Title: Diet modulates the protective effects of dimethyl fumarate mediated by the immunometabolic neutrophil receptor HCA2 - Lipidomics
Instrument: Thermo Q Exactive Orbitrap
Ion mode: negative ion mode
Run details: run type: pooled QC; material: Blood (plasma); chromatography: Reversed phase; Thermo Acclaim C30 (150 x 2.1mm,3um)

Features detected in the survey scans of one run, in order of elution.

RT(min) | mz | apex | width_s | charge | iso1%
11.48 | 1956.124 | 1.9e5 | 16 | 1 | 109
11.48 | 980.586 | 1.8e5 | 19 | 1 | 55
11.48 | 915.569 | 1.7e5 | 45 | - | -
11.48 | 1595.143 | 1.5e5 | 13 | - | -
11.48 | 999.538 | 1.3e5 | 13 | - | -
11.48 | 582.547 | 1.2e5 | 16 | - | -
11.48 | 798.609 | 1.1e5 | 13 | - | -
11.48 | 362.167 | 1.0e5 | 47 | - | -
11.48 | 1726.146 | 9.4e4 | 16 | 1 | 94
11.48 | 1854.119 | 9.3e4 | 13 | - | -
11.48 | 890.553 | 9.0e4 | 13 | - | -
11.48 | 1534.859 | 8.9e4 | 13 | - | -
11.48 | 902.594 | 8.7e4 | 16 | - | -
11.48 | 628.553 | 8.3e4 | 13 | - | -
11.48 | 1480.890 | 7.8e4 | 16 | - | -
11.48 | 1010.595 | 7.7e4 | 13 | - | -
11.48 | 1126.513 | 7.5e4 | 13 | - | -
11.48 | 958.542 | 7.3e4 | 13 | - | -
11.55 | 1102.543 | 7.4e5 | 19 | 1 | 59
11.55 | 1112.499 | 4.1e5 | 16 | 1 | 59
11.55 | 1170.532 | 4.0e5 | 13 | 1 | 50
11.55 | 876.537 | 2.8e5 | 13 | 1 | 62
11.55 | 1180.485 | 2.4e5 | 13 | 1 | 60
11.55 | 956.539 | 1.8e5 | 16 | - | -
11.55 | 815.634 | 1.7e5 | 13 | - | -
11.55 | 921.632 | 1.5e5 | 13 | - | -
11.55 | 1024.527 | 1.4e5 | 13 | - | -
11.55 | 1048.569 | 1.3e5 | 16 | - | -
11.55 | 1248.473 | 1.3e5 | 13 | - | -
11.55 | 983.555 | 1.1e5 | 13 | - | -
11.55 | 1116.561 | 9.1e4 | 13 | - | -
11.60 | 762.567 | 6.3e5 | 20 | 1 | 53
11.60 | 789.616 | 4.0e5 | 16 | 1 | 46
11.60 | 872.563 | 2.1e5 | 16 | 1 | 55
11.60 | 1238.516 | 2.1e5 | 13 | - | -
11.60 | 1627.209 | 1.3e5 | 32 | - | -
11.60 | 1912.118 | 6.2e4 | 13 | - | -
11.65 | 878.516 | 6.2e5 | 12 | 1 | 58
11.65 | 1528.133 | 5.6e5 | 9 | 1 | 85
11.65 | 792.580 | 5.4e5 | 13 | 1 | 49
11.65 | 879.662 | 4.8e5 | 13 | - | -
11.65 | 946.503 | 4.3e5 | 9 | - | -
11.65 | 956.460 | 1.8e5 | 12 | - | -
11.70 | 438.098 | 5.9e5 | 12 | - | -
11.70 | 1734.189 | 5.3e5 | 17 | 1 | 110
11.70 | 814.599 | 4.7e5 | 17 | 1 | 38
11.70 | 888.471 | 4.2e5 | 12 | 1 | 48
11.70 | 1647.139 | 3.5e5 | 12 | - | -
11.70 | 1803.179 | 2.9e5 | 20 | - | -
11.70 | 780.592 | 2.8e5 | 16 | - | -
11.70 | 1152.560 | 2.4e5 | 23 | - | -
11.70 | 1871.164 | 1.9e5 | 17 | - | -
11.70 | 1162.517 | 1.5e5 | 23 | 1 | 74
11.70 | 818.534 | 1.3e5 | 12 | - | -
11.70 | 938.566 | 1.3e5 | 17 | - | -
11.70 | 1220.544 | 1.2e5 | 23 | - | -
11.70 | 728.562 | 1.2e5 | 20 | - | -
11.70 | 1652.219 | 1.2e5 | 17 | 1 | 117
11.70 | 974.613 | 9.9e4 | 12 | - | -
11.76 | 894.623 | 7.9e5 | 17 | 1 | 47
11.76 | 788.583 | 7.6e5 | 20 | 1 | 44
11.76 | 1554.147 | 6.6e5 | 14 | - | -
11.76 | 1784.206 | 6.0e5 | 14 | 1 | 111
11.76 | 1026.539 | 6.0e5 | 20 | 1 | 58
11.76 | 1710.188 | 4.2e5 | 20 | 1 | 89
11.76 | 1556.154 | 3.6e5 | 14 | - | -
11.76 | 870.580 | 3.2e5 | 17 | 1 | 53
11.76 | 1094.525 | 3.1e5 | 23 | 1 | 83
11.76 | 1852.193 | 3.0e5 | 17 | 1 | 126
11.76 | 1071.530 | 2.9e5 | 31 | 1 | 39
11.76 | 1622.135 | 2.9e5 | 14 | 1 | 107
11.76 | 2596.807 | 2.8e5 | 14 | - | -
11.76 | 1654.213 | 2.7e5 | 10 | 1 | 93
11.76 | 1040.553 | 2.3e5 | 20 | 1 | 65
11.76 | 1779.181 | 2.3e5 | 29 | 1 | 64
11.76 | 897.598 | 2.1e5 | 17 | - | -
11.76 | 724.531 | 2.0e5 | 14 | - | -
11.76 | 962.610 | 1.9e5 | 17 | 1 | 56
11.76 | 1846.165 | 1.9e5 | 29 | 1 | 66
11.76 | 788.546 | 1.8e5 | 17 | - | -
11.76 | 2664.791 | 1.7e5 | 14 | - | -
11.76 | 1677.226 | 1.6e5 | 20 | - | -
11.76 | 1920.177 | 1.6e5 | 14 | - | -
11.76 | 2521.782 | 1.3e5 | 14 | - | -
11.76 | 954.569 | 1.2e5 | 29 | 1 | 55
11.76 | 2614.769 | 1.2e5 | 14 | 1 | 152
11.76 | 1722.197 | 1.1e5 | 12 | - | -
11.76 | 1862.144 | 1.0e5 | 35 | 1 | 114
11.76 | 965.586 | 9.3e4 | 14 | - | -
11.76 | 1930.133 | 8.0e4 | 29 | - | -
11.76 | 1683.197 | 7.4e4 | 26 | - | -
11.81 | 1002.539 | 7.2e5 | 23 | 1 | 59
11.81 | 758.572 | 7.1e5 | 20 | 1 | 45
11.81 | 1828.190 | 7.0e5 | 17 | 1 | 97
11.81 | 1084.574 | 5.0e5 | 26 | 1 | 71
11.81 | 2504.815 | 4.7e5 | 14 | 1 | 76
11.81 | 1472.883 | 4.4e5 | 14 | 1 | 85
11.81 | 1630.201 | 4.2e5 | 14 | 1 | 92
11.81 | 846.580 | 4.1e5 | 20 | - | -
11.81 | 886.581 | 4.0e5 | 20 | 1 | 43
11.81 | 1896.178 | 3.3e5 | 17 | 1 | 97
11.81 | 900.635 | 3.3e5 | 20 | 1 | 68
11.81 | 800.563 | 3.3e5 | 17 | - | -
11.81 | 2571.799 | 2.9e5 | 14 | 1 | 128
11.81 | 2640.785 | 2.6e5 | 14 | 1 | 92
11.81 | 2479.805 | 2.6e5 | 14 | - | -
11.81 | 2547.796 | 2.5e5 | 17 | 1 | 88
11.81 | 873.602 | 2.1e5 | 28 | 1 | 51
11.81 | 1838.142 | 1.8e5 | 23 | 1 | 100
11.81 | 2481.818 | 1.6e5 | 14 | - | -
11.81 | 1964.163 | 1.5e5 | 20 | 1 | 104
11.81 | 1906.135 | 1.5e5 | 23 | 1 | 113
11.81 | 1882.123 | 1.4e5 | 26 | 1 | 139
11.81 | 2707.761 | 1.4e5 | 17 | - | -
11.81 | 1814.135 | 1.4e5 | 17 | 1 | 95
11.81 | 1700.204 | 1.3e5 | 10 | - | -
11.81 | 2709.774 | 1.2e5 | 14 | - | -
11.81 | 1726.186 | 1.1e5 | 16 | - | -
11.81 | 1767.178 | 1.0e5 | 39 | - | -
11.81 | 1974.119 | 1.0e5 | 23 | 1 | 115
11.81 | 873.672 | 9.9e4 | 14 | - | -
11.81 | 932.604 | 8.9e4 | 16 | - | -
11.81 | 1006.549 | 6.7e4 | 17 | - | -
11.88 | 1804.189 | 6.5e5 | 20 | 1 | 94
11.88 | 841.647 | 5.7e5 | 16 | 1 | 55
11.88 | 1586.152 | 5.2e5 | 14 | 1 | 100
11.88 | 1872.178 | 3.6e5 | 20 | 1 | 118
11.88 | 938.611 | 2.6e5 | 31 | 1 | 51
11.88 | 1940.166 | 2.0e5 | 26 | 1 | 96
11.88 | 1698.190 | 1.7e5 | 23 | - | -
11.88 | 1006.600 | 1.6e5 | 31 | - | -
11.88 | 2684.773 | 1.3e5 | 14 | 1 | 75
11.88 | 1914.156 | 9.5e4 | 35 | 1 | 92
11.88 | 986.568 | 9.2e4 | 16 | - | -
11.88 | 2032.148 | 9.0e4 | 22 | 1 | 84
11.88 | 1952.126 | 8.7e4 | 16 | - | -
11.88 | 916.569 | 8.3e4 | 19 | - | -
11.88 | 1651.212 | 8.0e4 | 13 | - | -
11.88 | 1601.189 | 6.6e4 | 16 | - | -
11.93 | 1070.527 | 4.4e5 | 34 | - | -
11.93 | 910.520 | 3.5e5 | 13 | 1 | 68
11.93 | 914.569 | 1.7e5 | 31 | - | -
11.93 | 978.506 | 1.6e5 | 16 | - | -
11.93 | 906.586 | 1.4e5 | 15 | - | -
11.93 | 835.607 | 1.2e5 | 16 | - | -
11.93 | 853.580 | 1.1e5 | 12 | - | -
11.93 | 1054.557 | 8.6e4 | 25 | - | -
11.93 | 1216.459 | 7.7e4 | 24 | - | -
11.99 | 1128.559 | 5.5e5 | 30 | 1 | 51
11.99 | 704.562 | 5.3e5 | 22 | 1 | 51
11.99 | 1138.515 | 3.3e5 | 31 | 1 | 59
11.99 | 1206.503 | 1.8e5 | 27 | - | -
11.99 | 1576.190 | 1.6e5 | 18 | 1 | 100
11.99 | 832.570 | 1.4e5 | 14 | - | -
11.99 | 982.556 | 1.3e5 | 24 | 1 | 74
11.99 | 878.555 | 1.3e5 | 12 | - | -
11.99 | 1009.578 | 8.5e4 | 27 | - | -
11.99 | 1646.191 | 8.1e4 | 15 | - | -
11.99 | 1714.177 | 6.7e4 | 14 | - | -
11.99 | 974.574 | 6.0e4 | 17 | - | -
12.03 | 850.645 | 2.4e5 | 11 | - | -
12.03 | 827.566 | 2.3e5 | 18 | - | -
12.03 | 1602.207 | 2.1e5 | 18 | 1 | 90
12.03 | 909.640 | 1.2e5 | 28 | - | -
12.03 | 1672.203 | 1.1e5 | 11 | - | -
12.03 | 900.554 | 9.0e4 | 17 | - | -
12.03 | 936.531 | 8.5e4 | 16 | - | -
12.03 | 1740.190 | 8.2e4 | 14 | - | -
12.03 | 863.568 | 8.2e4 | 14 | - | -
12.03 | 892.646 | 6.9e4 | 12 | - | -
12.03 | 990.574 | 6.6e4 | 19 | 1 | 62
12.03 | 686.427 | 6.4e4 | 21 | - | -
12.03 | 837.584 | 5.7e4 | 16 | - | -
12.03 | 1045.515 | 5.3e4 | 21 | - | -
12.03 | 1983.149 | 4.8e4 | 11 | - | -
12.08 | 1466.876 | 6.7e5 | 14 | 1 | 90
12.08 | 936.598 | 5.9e5 | 16 | 1 | 50
12.08 | 808.587 | 3.1e5 | 16 | 1 | 46
12.08 | 1196.548 | 3.0e5 | 29 | 1 | 57
12.08 | 859.588 | 1.9e5 | 16 | 1 | 44
12.08 | 1264.534 | 1.7e5 | 25 | 1 | 65
12.08 | 1680.222 | 1.1e5 | 11 | 1 | 123
12.08 | 1035.561 | 1.1e5 | 28 | - | -
12.08 | 1875.174 | 1.1e5 | 24 | - | -
12.08 | 1050.543 | 1.0e5 | 23 | 1 | 73
12.08 | 1332.523 | 9.5e4 | 25 | 1 | 67
12.08 | 1014.534 | 8.3e4 | 14 | - | -
12.08 | 1748.212 | 8.0e4 | 11 | 1 | 137
12.08 | 1534.865 | 7.5e4 | 11 | - | -
12.08 | 1816.198 | 7.2e4 | 11 | - | -
12.08 | 1077.563 | 7.1e4 | 22 | - | -
12.08 | 2010.151 | 6.7e4 | 20 | - | -
12.08 | 1943.166 | 6.6e4 | 17 | - | -
12.08 | 1082.529 | 6.5e4 | 14 | 1 | 81
12.08 | 940.551 | 6.0e4 | 21 | - | -
12.08 | 1186.520 | 5.7e4 | 14 | - | -
12.08 | 658.396 | 5.3e4 | 25 | - | -
12.08 | 916.644 | 5.2e4 | 11 | - | -
12.08 | 1288.505 | 4.3e4 | 14 | - | -
12.13 | 752.563 | 4.9e5 | 16 | 1 | 48
